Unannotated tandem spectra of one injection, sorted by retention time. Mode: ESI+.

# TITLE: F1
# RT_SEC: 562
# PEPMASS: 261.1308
170.092 103
192.035 55
192.110 65
242.024 83
261.131 999
$$$$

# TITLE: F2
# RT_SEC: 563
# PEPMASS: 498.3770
103.057 18
104.070 23
105.035 71
128.064 68
129.072 500
130.075 57
135.027 44
137.042 767
138.042 56
153.032 52
159.088 19
163.060 173
178.080 36
179.088 19
205.099 64
207.119 999
207.175 25
208.121 134
209.128 23
223.110 88
241.106 187
242.108 67
243.115 18
269.031 19
273.231 19
291.118 18
383.265 22
483.463 19
$$$$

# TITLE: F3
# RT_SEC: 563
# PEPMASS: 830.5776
109.075 32
145.104 30
265.136 31
270.144 42
288.159 111
289.145 36
307.169 31
307.269 32
316.150 44
327.077 36
334.165 147
336.172 35
352.164 32
390.204 29
406.014 36
415.223 32
546.281 30
579.372 67
705.492 133
711.531 31
718.444 66
719.448 58
752.583 37
768.546 45
770.545 139
771.551 121
828.568 69
830.572 999
$$$$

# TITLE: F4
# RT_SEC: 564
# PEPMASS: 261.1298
135.083 751
149.030 999
169.102 293
173.097 467
184.110 559
191.083 586
192.099 550
259.124 889
$$$$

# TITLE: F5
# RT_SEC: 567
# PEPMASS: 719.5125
195.002 469
216.139 121
234.139 202
234.165 108
244.133 328
245.140 126
248.124 135
251.036 102
262.144 212
290.140 350
306.133 129
308.150 775
309.156 105
327.077 539
453.220 461
454.227 245
467.237 312
468.238 158
497.286 149
498.288 132
536.478 100
579.359 580
580.372 238
593.380 453
594.383 353
595.377 132
717.456 155
719.520 999
$$$$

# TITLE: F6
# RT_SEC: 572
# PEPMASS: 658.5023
95.084 11
132.089 15
147.040 9
147.120 11
150.091 10
185.140 10
192.142 10
225.082 13
227.102 10
259.263 9
260.130 9
270.122 9
291.141 10
306.140 12
320.113 13
358.315 9
416.263 15
432.249 10
433.250 16
434.253 72
478.323 12
544.340 17
545.361 10
546.380 216
547.390 37
548.389 34
656.487 62
658.508 999
$$$$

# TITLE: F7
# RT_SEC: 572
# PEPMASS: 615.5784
95.083 20
133.098 18
168.001 30
169.051 20
187.077 15
204.173 14
215.145 16
218.155 19
225.086 17
234.099 17
268.197 14
278.067 20
279.258 17
284.063 15
329.220 15
332.298 17
336.321 17
408.295 18
425.320 14
433.244 13
451.162 17
532.403 14
539.945 15
563.394 13
612.518 23
613.405 15
613.936 19
615.573 999
$$$$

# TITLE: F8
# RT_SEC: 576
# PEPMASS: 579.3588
109.106 253
120.093 163
121.100 410
123.119 330
137.094 165
137.133 245
173.062 227
177.049 189
225.097 322
239.120 180
247.182 156
254.188 221
272.198 191
280.154 159
309.155 171
310.317 317
317.216 197
327.074 999
328.082 283
341.117 167
359.902 167
360.202 199
421.084 156
426.248 163
453.211 499
501.441 182
534.494 180
577.439 401
$$$$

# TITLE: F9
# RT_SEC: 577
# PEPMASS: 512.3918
105.030 106
107.084 141
109.104 280
121.064 204
129.072 562
131.088 135
137.047 796
137.136 191
138.045 141
167.991 114
175.010 128
176.025 168
183.062 157
192.197 112
200.863 165
207.119 999
217.154 106
223.115 197
225.233 145
240.054 129
241.105 188
242.100 131
282.280 112
290.982 138
309.325 146
313.234 118
319.809 135
373.266 125
$$$$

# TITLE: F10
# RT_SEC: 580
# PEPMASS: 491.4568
98.984 32
102.084 20
107.093 12
122.102 17
125.091 15
147.135 22
149.089 13
166.164 16
167.995 16
187.146 23
206.999 13
235.228 13
266.301 16
271.793 16
274.806 13
281.090 18
284.292 999
285.294 190
286.302 58
289.086 22
291.781 14
366.368 777
367.376 157
368.370 35
379.840 17
381.240 22
393.358 20
409.357 16
$$$$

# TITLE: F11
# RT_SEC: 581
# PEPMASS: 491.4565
98.986 47
111.114 48
123.119 45
130.123 58
140.151 66
165.169 72
169.991 50
196.164 45
211.140 51
233.175 56
240.278 67
255.213 71
258.945 39
266.291 46
284.228 46
284.299 999
285.207 37
285.294 218
318.804 48
322.301 44
366.365 523
367.374 267
368.371 40
369.175 52
413.001 52
427.295 39
475.404 45
489.363 80
$$$$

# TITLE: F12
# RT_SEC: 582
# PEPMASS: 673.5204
95.085 64
107.095 132
111.115 53
123.114 81
137.137 77
147.126 56
157.067 52
163.146 103
164.007 181
167.995 54
177.090 999
193.118 303
209.147 57
237.214 86
257.238 58
265.178 111
268.282 59
276.044 59
285.234 70
337.232 597
425.329 105
497.375 100
509.455 119
510.446 96
535.465 747
536.471 242
629.370 66
671.468 53
$$$$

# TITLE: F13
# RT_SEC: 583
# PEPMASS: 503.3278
125.135 86
131.084 62
153.086 72
158.149 124
167.990 357
173.124 64
174.128 119
234.105 83
240.027 92
251.046 999
255.108 104
269.228 104
284.292 91
295.157 117
333.319 63
338.353 97
341.206 126
342.232 98
371.368 79
375.044 74
377.195 145
399.236 67
423.310 86
429.084 72
457.270 74
483.440 66
497.195 67
500.478 72
$$$$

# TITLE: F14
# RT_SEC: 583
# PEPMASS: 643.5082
116.075 126
131.084 90
137.011 89
137.135 103
150.134 107
177.088 999
178.086 408
186.137 126
187.152 95
193.085 136
193.118 700
194.122 140
205.191 105
223.153 99
233.134 93
241.071 115
244.216 122
249.133 89
265.121 93
265.185 94
337.228 739
337.310 98
338.231 132
497.374 275
498.379 168
501.142 108
562.270 115
587.533 92
$$$$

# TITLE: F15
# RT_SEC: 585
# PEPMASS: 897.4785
107.052 66
149.061 127
159.078 54
163.113 324
179.068 56
219.177 158
287.159 67
298.110 82
309.113 59
386.149 63
395.193 66
415.189 90
416.180 85
457.186 57
458.190 63
471.220 87
472.236 63
522.401 58
528.302 56
563.233 999
564.219 398
565.226 124
619.293 678
620.288 262
675.345 394
676.338 118
678.354 57
767.344 104
$$$$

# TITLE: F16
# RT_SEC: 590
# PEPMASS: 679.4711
117.073 159
121.101 374
133.108 152
147.114 297
159.115 208
177.174 211
189.164 233
191.138 265
215.115 149
221.093 177
239.111 197
241.091 190
251.110 291
257.237 164
267.107 303
285.255 154
309.157 427
331.151 183
333.285 149
380.312 155
535.470 999
536.424 167
536.477 578
537.479 231
573.349 151
676.524 152
677.427 348
677.530 205
$$$$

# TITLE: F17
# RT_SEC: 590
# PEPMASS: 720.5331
111.113 90
121.103 118
195.007 226
314.171 93
324.146 191
327.078 268
346.272 107
403.169 89
436.270 138
439.198 113
452.305 150
453.215 270
454.223 280
455.234 99
467.239 174
496.298 195
497.310 137
548.401 125
564.432 177
565.434 103
577.515 103
579.372 174
580.375 107
593.378 215
594.375 106
608.423 346
609.424 202
720.534 999
$$$$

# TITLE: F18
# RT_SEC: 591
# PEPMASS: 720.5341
195.007 179
260.130 82
278.145 55
324.150 73
327.085 103
377.184 48
390.261 85
392.282 65
410.281 73
436.280 71
437.268 45
452.293 66
453.214 70
453.247 50
454.223 57
467.238 62
496.294 210
497.299 67
564.435 88
578.518 47
579.350 88
580.361 71
593.373 162
594.382 60
608.417 390
609.422 146
678.532 44
720.536 999
$$$$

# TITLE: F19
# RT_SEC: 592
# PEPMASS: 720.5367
135.115 42
195.004 99
234.145 47
260.125 41
278.138 191
279.141 80
324.142 178
325.142 52
327.072 174
328.080 58
390.262 90
436.276 187
452.302 111
453.223 156
454.221 57
467.229 68
496.288 301
497.288 187
502.394 47
548.390 125
566.404 53
579.362 69
593.376 149
594.378 69
608.416 587
609.413 117
717.436 40
720.539 999
$$$$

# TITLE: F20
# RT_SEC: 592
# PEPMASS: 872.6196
128.118 26
137.129 30
150.095 31
156.064 27
175.162 30
180.031 30
209.077 24
218.105 30
219.174 27
290.175 67
291.195 24
299.142 27
316.162 57
351.214 29
362.158 107
380.172 64
423.116 26
567.359 29
700.426 39
700.458 32
703.473 61
760.497 57
810.450 25
812.587 67
813.591 35
814.599 25
870.591 72
872.608 999
$$$$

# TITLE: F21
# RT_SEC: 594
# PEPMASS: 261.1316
114.954 42
135.834 34
184.105 88
192.881 57
201.887 73
223.105 53
235.894 34
261.130 999
$$$$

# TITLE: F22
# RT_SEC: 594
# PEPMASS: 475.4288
95.083 327
107.082 178
117.068 109
123.107 131
135.026 127
137.136 246
157.103 201
163.150 118
166.999 128
167.994 999
168.027 115
169.004 126
169.996 161
173.135 137
177.164 108
189.163 126
201.166 135
203.179 108
213.124 115
230.232 141
231.205 116
253.206 146
269.078 109
269.236 113
315.306 113
338.202 142
352.300 137
393.356 122
$$$$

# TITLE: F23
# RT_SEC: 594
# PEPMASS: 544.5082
109.097 130
119.084 400
121.103 199
137.124 180
167.992 300
169.994 165
171.118 171
176.072 192
189.083 131
193.017 169
220.173 133
236.241 223
251.049 137
284.301 999
285.299 257
295.235 154
304.236 192
305.146 233
359.191 175
474.462 982
475.468 360
475.522 167
476.492 190
483.254 175
494.009 141
526.427 135
542.503 229
544.504 178
$$$$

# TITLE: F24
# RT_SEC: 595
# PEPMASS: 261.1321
148.084 68
174.153 111
174.861 122
184.106 161
186.070 106
203.123 97
212.030 100
238.889 90
261.131 999
$$$$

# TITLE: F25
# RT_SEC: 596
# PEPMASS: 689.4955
119.080 41
164.011 32
177.086 42
188.055 50
191.002 36
193.054 43
202.890 32
206.047 36
219.076 39
253.107 39
291.192 39
327.305 32
335.112 39
377.225 33
442.049 39
449.237 37
453.206 44
465.248 87
466.256 53
537.521 36
547.477 46
551.520 87
577.370 241
578.380 59
619.965 35
686.478 33
686.571 38
689.499 999
$$$$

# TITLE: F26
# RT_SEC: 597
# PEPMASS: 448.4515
96.085 74
97.101 124
100.071 58
111.083 105
111.121 80
121.101 90
125.095 59
125.131 79
139.111 95
139.999 57
140.111 73
143.132 48
149.134 94
164.153 74
169.082 56
170.153 66
177.159 50
184.208 46
191.181 95
196.164 49
198.192 49
209.187 53
247.255 53
248.253 50
350.355 59
366.374 128
376.348 50
448.455 999
$$$$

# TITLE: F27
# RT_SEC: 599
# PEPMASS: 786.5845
167.995 19
179.802 19
184.071 64
279.083 18
281.098 30
282.116 19
305.208 19
328.227 19
348.188 20
352.223 19
360.159 21
421.244 20
562.339 26
575.418 19
672.445 25
673.472 44
674.447 165
675.476 49
703.623 20
731.518 26
742.471 21
742.505 23
757.099 20
783.194 18
783.576 41
783.887 21
784.557 201
786.584 999
$$$$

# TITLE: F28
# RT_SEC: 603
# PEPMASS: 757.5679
123.121 109
134.075 79
167.042 114
173.138 81
191.141 85
194.214 80
203.077 81
259.078 79
271.111 192
273.135 78
305.199 77
311.105 78
365.157 109
368.216 85
391.250 77
403.266 131
431.240 101
432.248 87
587.457 78
643.457 78
645.441 151
646.483 97
691.572 99
737.643 78
754.513 114
755.407 79
755.537 196
757.573 999
$$$$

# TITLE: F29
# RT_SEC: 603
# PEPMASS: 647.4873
95.085 999
122.104 550
123.116 764
124.086 561
125.136 705
135.123 486
167.997 427
169.993 604
175.148 465
187.076 460
203.173 481
211.068 470
225.095 908
239.135 572
240.226 427
241.159 497
274.126 523
284.232 470
302.134 438
313.301 470
351.302 443
409.268 887
480.194 491
496.312 577
509.418 566
509.467 433
583.183 507
603.538 427
$$$$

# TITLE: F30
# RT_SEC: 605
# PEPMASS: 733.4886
124.081 81
147.115 83
173.077 151
175.121 102
233.002 92
244.175 79
248.227 102
304.979 100
308.092 84
319.098 77
332.205 79
360.189 81
376.193 81
384.725 79
443.236 89
455.294 95
482.269 76
517.410 79
549.477 91
606.389 79
607.394 92
701.492 103
702.444 81
718.509 123
730.867 85
731.507 181
731.620 78
733.480 999
$$$$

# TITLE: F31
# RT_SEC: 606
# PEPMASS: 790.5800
113.110 83
127.146 73
175.153 72
184.071 115
198.977 73
255.280 71
263.107 85
282.111 68
352.249 79
360.184 68
362.172 82
393.389 81
445.319 87
493.312 72
499.187 73
548.375 86
563.386 90
603.539 103
607.001 87
626.443 77
626.470 84
678.447 84
732.486 71
786.051 70
786.545 284
787.600 235
787.671 76
790.585 999
$$$$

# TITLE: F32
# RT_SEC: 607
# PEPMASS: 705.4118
124.081 270
133.109 254
185.091 232
186.122 257
189.170 262
190.137 267
191.154 486
219.167 251
220.179 251
244.218 254
262.172 270
306.104 251
322.149 238
347.201 302
350.178 417
355.181 248
360.256 232
361.158 243
419.280 262
441.240 243
462.277 291
497.344 232
633.413 291
640.510 248
645.543 240
646.513 406
672.500 289
703.454 999
$$$$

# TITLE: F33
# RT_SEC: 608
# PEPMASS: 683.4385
117.960 583
119.957 290
164.157 322
172.055 345
175.114 307
239.054 580
294.238 287
306.161 313
327.085 833
352.308 307
353.087 474
384.318 376
431.135 712
453.230 393
454.225 402
467.223 278
479.235 545
480.231 413
557.289 896
558.280 574
579.352 689
589.271 319
604.531 276
605.369 999
663.484 393
679.579 298
681.437 290
681.600 347
$$$$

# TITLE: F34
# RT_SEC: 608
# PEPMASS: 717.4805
95.082 97
96.087 102
102.065 103
113.129 85
119.072 89
142.948 85
145.053 126
145.100 245
195.001 992
207.155 150
215.043 127
234.111 102
240.899 96
269.176 85
275.135 101
280.070 107
298.147 100
321.103 88
454.208 84
489.369 98
529.445 93
551.505 103
562.392 89
593.348 103
594.434 90
643.411 103
715.285 88
717.476 999
$$$$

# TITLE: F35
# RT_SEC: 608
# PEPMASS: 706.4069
190.115 327
195.004 264
224.091 344
229.196 277
263.183 277
286.120 625
286.149 675
298.205 277
304.152 434
322.179 999
323.168 257
350.141 284
350.179 327
359.242 281
434.264 321
434.298 344
435.261 454
480.333 264
500.674 294
526.250 264
546.432 338
593.350 311
620.326 264
703.456 618
703.511 371
704.455 632
704.535 798
704.577 578
$$$$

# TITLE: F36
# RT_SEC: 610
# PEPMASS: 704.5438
190.120 579
217.137 103
245.113 344
263.117 112
273.110 123
277.167 165
286.142 689
287.148 145
304.148 474
306.150 112
322.161 999
323.163 375
332.152 185
350.169 580
416.282 144
434.291 494
435.296 143
462.282 421
463.292 140
480.303 133
546.418 172
574.398 108
592.425 161
701.447 740
701.540 286
702.456 355
702.547 115
704.549 629
$$$$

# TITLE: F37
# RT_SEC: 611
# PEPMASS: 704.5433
190.121 223
195.013 180
217.126 166
219.212 122
234.078 138
245.067 111
245.115 240
258.152 147
263.118 164
276.153 178
286.147 865
287.152 123
304.157 663
305.167 276
306.172 145
322.171 999
323.176 210
350.155 581
434.289 641
435.294 366
462.284 426
480.298 180
591.374 138
592.400 195
592.434 157
701.461 562
702.455 581
702.531 152
$$$$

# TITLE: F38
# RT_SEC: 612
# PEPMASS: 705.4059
190.123 63
191.128 13
195.007 15
226.125 19
235.127 14
245.111 45
263.125 19
276.162 21
286.142 121
287.150 20
304.146 83
305.154 28
322.163 164
323.162 22
350.154 85
351.164 20
388.282 13
434.287 120
462.276 71
463.276 35
546.423 13
591.377 21
592.399 23
620.294 20
702.426 18
703.477 39
703.509 34
705.399 999
$$$$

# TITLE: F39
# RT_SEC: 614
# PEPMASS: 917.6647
109.103 64
123.118 34
131.113 47
166.009 91
185.081 51
187.034 45
233.108 87
264.246 38
307.264 83
308.271 59
311.242 41
324.947 50
338.185 38
362.251 36
368.192 29
551.334 27
557.279 29
557.464 45
625.248 40
645.458 27
663.401 26
720.316 35
767.970 28
802.887 31
846.619 27
875.593 34
913.799 34
917.673 999
$$$$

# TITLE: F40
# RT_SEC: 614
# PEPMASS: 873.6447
119.972 41
131.099 58
133.085 71
170.977 76
177.163 45
179.177 61
183.025 45
184.130 43
185.025 75
189.109 42
285.009 46
301.177 47
304.979 44
357.302 51
386.235 40
523.487 40
572.414 42
593.404 40
598.939 50
660.467 68
700.942 47
787.573 63
827.391 44
849.598 42
871.590 42
872.064 52
872.122 54
873.637 999
$$$$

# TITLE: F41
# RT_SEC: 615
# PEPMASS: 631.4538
117.960 133
130.042 170
131.085 218
158.979 112
167.995 130
175.001 136
203.031 122
224.061 149
225.102 152
263.100 136
265.192 210
265.252 122
269.068 135
279.029 131
295.179 115
299.073 164
312.263 155
450.270 125
563.461 999
564.479 374
565.466 117
589.129 122
589.435 449
590.446 194
592.422 130
597.410 136
622.021 601
629.446 215
$$$$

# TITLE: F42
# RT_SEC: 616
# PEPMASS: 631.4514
115.074 148
130.978 125
167.977 126
251.179 132
281.035 126
285.237 148
299.072 131
305.138 128
391.061 134
392.378 143
405.282 131
449.292 148
465.160 152
473.392 206
563.395 187
563.471 999
564.451 391
564.495 195
565.510 219
583.302 128
589.429 204
590.432 157
598.277 148
622.031 262
629.438 318
629.477 251
629.576 174
631.445 149
$$$$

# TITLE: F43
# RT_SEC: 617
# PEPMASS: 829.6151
129.102 24
133.100 22
150.069 27
166.092 16
184.078 17
239.234 16
253.072 16
273.125 20
276.106 23
283.149 16
288.143 19
307.265 37
333.704 20
346.122 22
405.319 27
416.246 19
439.373 16
453.224 25
477.311 20
498.192 22
579.375 29
586.191 23
634.386 19
647.500 16
683.565 25
705.464 24
827.402 28
829.620 999
$$$$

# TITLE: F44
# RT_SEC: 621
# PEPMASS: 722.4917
383.148 22
439.152 11
439.207 73
440.195 25
495.189 29
495.271 408
496.276 111
497.258 16
551.248 15
551.335 398
552.279 14
552.338 120
553.342 23
607.398 299
608.401 112
609.400 30
663.467 105
664.466 54
665.468 17
685.343 36
685.443 999
685.570 17
686.444 42
703.464 10
719.422 29
720.434 32
$$$$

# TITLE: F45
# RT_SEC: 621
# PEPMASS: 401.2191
105.070 82
116.969 78
125.099 83
203.002 91
223.904 87
230.066 88
247.983 39
248.067 47
248.087 68
258.074 109
265.109 69
270.924 70
271.087 72
274.107 65
279.082 68
280.066 62
325.166 57
329.986 172
344.660 54
349.985 95
352.684 999
353.136 104
353.181 321
353.678 355
354.176 309
355.190 116
399.268 65
$$$$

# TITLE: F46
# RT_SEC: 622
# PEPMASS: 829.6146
125.126 90
149.135 92
163.105 52
164.105 67
164.123 55
165.111 209
166.101 55
168.101 96
168.122 52
168.146 75
169.143 141
225.008 59
278.229 61
298.195 59
355.070 73
369.256 51
462.306 45
477.327 85
478.327 57
534.986 56
560.349 69
565.054 55
591.046 59
607.407 72
685.446 65
706.499 146
827.559 59
829.619 999
$$$$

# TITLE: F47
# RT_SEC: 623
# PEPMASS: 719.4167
154.144 108
166.100 125
194.999 378
236.126 95
239.242 94
287.017 92
299.229 135
307.100 82
311.152 99
365.090 83
439.210 368
493.408 84
495.280 817
523.482 145
551.336 829
552.312 213
583.250 83
607.274 83
607.385 456
608.390 137
632.941 100
637.442 83
663.468 340
664.398 84
667.776 80
716.807 113
717.486 171
719.424 999
$$$$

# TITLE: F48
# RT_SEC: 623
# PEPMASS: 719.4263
133.101 74
178.157 75
195.011 122
256.055 87
259.241 75
299.268 71
303.110 68
332.312 61
338.090 64
439.189 115
477.356 59
480.252 104
495.262 279
496.267 109
551.334 378
552.312 95
552.369 71
553.325 65
564.483 84
594.389 66
607.395 194
608.405 147
608.518 103
663.448 225
687.466 60
717.471 101
717.502 81
719.418 999
$$$$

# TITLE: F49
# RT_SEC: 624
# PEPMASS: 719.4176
150.999 110
176.069 80
181.943 76
195.001 265
265.241 85
273.116 116
283.139 79
299.256 76
321.120 87
347.117 83
368.224 93
439.212 162
495.270 454
535.269 88
544.415 106
551.329 622
552.309 107
552.332 97
607.383 263
608.387 171
663.401 101
663.444 165
664.459 80
691.496 81
716.509 81
717.484 106
717.612 80
719.423 999
$$$$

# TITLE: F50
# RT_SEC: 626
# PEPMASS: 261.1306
148.021 140
184.097 210
191.121 97
202.867 44
208.108 77
243.006 130
259.083 176
261.128 999
$$$$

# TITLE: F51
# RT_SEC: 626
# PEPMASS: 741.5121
167.996 149
170.093 114
177.172 87
195.004 115
200.000 93
218.059 88
224.132 124
260.241 147
282.119 96
287.134 85
310.985 101
313.245 121
360.192 112
365.204 116
427.321 119
555.367 85
590.492 88
593.382 154
608.389 89
672.434 92
697.408 98
738.904 112
739.107 102
739.163 167
739.206 153
739.522 204
739.815 120
741.510 999
$$$$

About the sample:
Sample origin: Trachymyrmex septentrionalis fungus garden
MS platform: maXis
Preparation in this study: Fungus gardens extracted with dichloromethane:methanol 2:1; UltiMate 3000 UPLC, Kinetex C18 1.7 um 50x2.1 mm column, maXis Q-TOF, ESI positive.
Latitude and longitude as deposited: 33.01 N, 81.90 W
Extract: dichloromethane-methanol 2:1
Material: fungus garden
Method: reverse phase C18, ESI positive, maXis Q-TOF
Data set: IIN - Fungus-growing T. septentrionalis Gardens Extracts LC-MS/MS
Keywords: Trachymyrmex septentrionalis, Fungus-growing ants
